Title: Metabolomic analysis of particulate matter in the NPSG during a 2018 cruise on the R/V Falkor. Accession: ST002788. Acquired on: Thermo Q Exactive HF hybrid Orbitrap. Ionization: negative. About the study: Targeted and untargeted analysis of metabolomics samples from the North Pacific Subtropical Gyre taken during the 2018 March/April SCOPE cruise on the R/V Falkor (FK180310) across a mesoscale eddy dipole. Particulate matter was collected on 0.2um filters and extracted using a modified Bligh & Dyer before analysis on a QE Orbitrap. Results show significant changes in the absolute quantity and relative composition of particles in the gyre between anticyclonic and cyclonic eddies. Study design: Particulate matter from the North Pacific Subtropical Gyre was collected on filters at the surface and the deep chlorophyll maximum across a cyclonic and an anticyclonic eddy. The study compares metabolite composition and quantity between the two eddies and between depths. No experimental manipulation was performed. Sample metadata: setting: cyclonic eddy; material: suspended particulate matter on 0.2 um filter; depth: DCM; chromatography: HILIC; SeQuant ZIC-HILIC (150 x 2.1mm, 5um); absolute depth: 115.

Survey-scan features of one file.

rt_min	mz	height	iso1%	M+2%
0.09	116.927	7.1e6	-	-
0.09	83.024	3.8e6	-	-
0.09	96.987	3.7e6	-	-
0.09	100.000	3.0e6	-	-
0.09	128.032	1.3e6	-	-
0.09	145.051	1.1e6	-	-
0.09	92.024	1.0e6	-	-
0.09	84.989	9.1e5	-	-
0.09	82.029	8.8e5	-	-
0.09	136.051	8.6e5	-	-
0.09	122.035	7.6e5	-	-
0.13	334.896	5.0e7	4	2
0.13	61.987	1.2e7	-	-
0.13	85.998	5.4e6	-	-
0.13	60.008	3.4e6	-	-
0.13	62.996	3.4e6	-	-
0.13	295.907	2.1e6	-	-
0.13	350.870	2.1e6	-	-
0.13	244.906	1.9e6	-	-
0.13	66.009	1.8e6	-	-
0.13	229.935	1.6e6	-	-
0.13	204.913	1.5e6	-	-
0.13	522.807	1.1e6	-	-
0.13	746.745	8.7e5	-	-
0.13	93.033	7.9e5	-	-
0.13	189.942	7.8e5	-	-
0.13	117.928	7.3e5	-	-
0.14	80.011	3.9e6	-	-
0.14	484.851	3.6e6	8	-
0.14	416.842	2.9e6	-	-
0.14	96.959	2.2e6	-	-
0.14	255.233	2.0e6	-	-
0.14	283.265	2.0e6	18	-
0.14	456.835	1.6e6	-	-
0.14	378.886	1.4e6	-	-
0.14	343.897	1.3e6	-	-
0.14	507.836	1.3e6	-	-
0.14	237.932	1.3e6	-	-
0.14	441.864	1.2e6	-	-
0.14	402.871	9.2e5	-	-
0.14	674.798	8.4e5	-	-
0.14	305.920	8.1e5	-	-
0.14	431.868	7.4e5	-	-
0.16	312.914	6.2e6	-	-
0.16	206.949	5.8e6	-	-
0.16	61.001	1.1e6	-	-
0.20	145.983	1.8e6	-	-
0.26	60.983	1.0e6	-	-
0.31	61.001	1.2e6	-	-
0.32	61.996	8.6e5	-	-
0.34	60.983	1.1e6	-	-
0.35	106.040	5.9e6	6	-
0.35	107.035	1.5e6	-	-
0.35	60.967	7.3e5	-	-
0.40	61.115	7.6e5	-	-
0.52	107.035	1.3e6	-	-
0.64	60.983	1.1e6	-	-
0.71	132.056	1.2e6	-	-
0.75	106.040	6.5e6	-	-
0.75	145.051	7.8e5	-	-
0.77	194.905	7.3e5	-	-
0.86	145.051	7.4e5	-	-
0.97	60.967	8.5e5	-	-
0.99	61.017	8.1e5	-	-
1.06	100.984	1.6e6	-	-
1.08	60.983	1.2e6	-	-
1.12	61.001	1.2e6	-	-
1.19	100.984	1.6e6	-	-
1.22	60.983	1.1e6	-	-
1.23	107.035	1.4e6	-	-
1.23	132.056	1.1e6	-	-
1.26	100.984	1.6e6	-	-
1.29	83.024	2.0e6	-	-
1.36	107.035	1.9e6	-	-
1.43	60.983	1.1e6	-	-
1.48	100.984	1.4e6	-	-
1.49	61.017	7.9e5	-	-
1.51	60.967	8.6e5	-	-
1.52	122.967	1.3e6	-	-
1.55	60.983	1.1e6	-	-
1.62	212.075	2.7e7	12	4
1.65	74.993	8.2e5	-	-
1.66	209.094	1.3e6	-	-
1.68	106.040	8.3e6	-	-
1.68	107.035	2.7e6	-	-
1.68	83.024	2.6e6	-	-
1.68	109.040	1.6e6	-	-
1.68	157.123	1.4e6	11	-
1.68	132.056	1.4e6	-	-
1.68	91.029	1.2e6	-	-
1.68	92.024	7.9e5	-	-
1.68	82.029	7.5e5	-	-
1.74	143.107	8.8e5	-	-
1.77	60.967	7.4e5	-	-
2.00	83.024	1.7e6	-	-
2.02	106.040	5.8e6	-	-
2.02	107.035	2.0e6	-	-
2.02	115.075	1.5e6	-	-
2.02	109.040	1.3e6	-	-
2.02	132.056	1.2e6	-	-
2.03	277.130	1.5e6	15	-
2.05	289.130	1.1e6	-	-
2.05	203.092	7.7e5	-	-
2.06	61.001	1.1e6	-	-
2.08	91.021	9.6e5	-	-
2.09	205.071	1.1e6	-	-
2.12	60.983	1.1e6	-	-
2.14	156.012	2.4e6	-	-
2.14	161.081	7.9e5	-	-
2.15	173.045	8.2e5	-	-
2.20	61.001	1.2e6	-	-
2.25	106.040	7.3e6	-	-
2.25	107.035	2.2e6	-	-
2.25	91.029	1.2e6	-	-
2.25	132.056	1.2e6	-	-
2.25	145.050	1.1e6	-	-
2.25	65.013	8.1e5	-	-
2.25	92.024	7.1e5	-	-
2.25	82.040	6.9e5	-	-
2.32	107.035	2.1e6	-	-
2.32	132.056	1.2e6	-	-
2.32	131.035	7.5e5	-	-
2.37	91.021	1.8e6	-	-
2.51	83.024	1.6e6	-	-
2.65	106.040	4.7e6	-	-
2.69	129.060	2.6e6	6	-
2.69	60.967	9.1e5	-	-
2.72	60.983	1.2e6	-	-
2.74	60.870	7.5e5	-	-
2.74	61.115	7.5e5	-	-
2.80	106.040	5.5e6	-	-
2.80	107.035	1.9e6	-	-
2.85	60.983	1.1e6	-	-
2.88	107.035	1.5e6	-	-
2.88	109.040	1.3e6	-	-
2.89	61.001	7.6e5	-	-
2.95	337.906	1.9e6	-	-
3.00	339.904	8.8e5	-	-
3.07	60.983	1.1e6	-	-
3.11	114.935	1.0e6	-	-
3.24	60.983	1.2e6	-	-
3.26	115.025	1.3e6	-	-
3.29	107.035	1.7e6	-	-
3.29	161.081	7.2e5	-	-
3.35	115.026	2.4e6	-	-
3.35	114.019	1.3e6	-	-
3.36	60.983	8.9e5	-	-
3.52	83.024	1.8e6	-	-
3.61	60.983	9.9e5	-	-
3.67	61.001	1.2e6	-	-
3.78	60.983	1.1e6	-	-
3.81	136.040	3.2e6	6	-
3.82	106.040	7.1e6	-	-
3.82	107.035	2.2e6	-	-
3.82	132.056	1.4e6	-	-
3.82	91.029	7.5e5	-	-
3.82	105.045	7.4e5	-	-
3.82	118.040	6.9e5	-	-
3.84	120.056	7.0e5	-	-
3.85	61.017	7.9e5	-	-
3.87	60.967	9.4e5	-	-
3.90	248.973	7.4e7	2	-
3.90	162.959	3.0e6	-	-
3.90	122.967	2.7e6	-	-
3.90	228.932	2.5e6	-	-
3.90	188.939	2.0e6	-	-
3.90	166.957	1.2e6	-	-
3.90	60.982	1.1e6	-	-
3.90	294.904	9.1e5	-	-
3.90	334.896	7.9e5	-	-
3.90	400.868	7.1e5	-	-
3.90	135.970	7.0e5	-	-
3.96	132.056	1.2e6	-	-
3.96	109.040	1.2e6	-	-
3.99	61.001	9.8e5	-	-
4.03	60.983	1.1e6	-	-
4.06	106.040	7.1e6	5	-
4.06	107.035	2.1e6	-	-
4.06	91.029	9.2e5	-	-
4.06	145.051	8.8e5	-	-
4.08	83.024	2.0e6	-	-
4.08	109.040	1.3e6	-	-
4.08	132.056	1.2e6	-	-
4.09	179.087	1.5e6	-	-
4.17	60.983	1.1e6	-	-
4.17	61.002	7.7e5	-	-
4.37	61.001	1.2e6	-	-
4.44	107.035	1.4e6	-	-
4.49	61.987	2.9e6	-	-
4.49	60.983	1.1e6	-	-
4.58	60.983	9.6e5	-	-
4.67	61.987	1.2e7	-	-
4.76	83.024	1.6e6	-	-
4.78	126.904	1.9e6	-	-
4.90	60.983	1.1e6	-	-
4.93	94.979	8.4e6	-	-
4.93	89.023	2.0e6	-	-
5.02	106.040	8.8e6	5	-
5.02	107.035	2.3e6	-	-
5.02	83.024	2.3e6	-	-
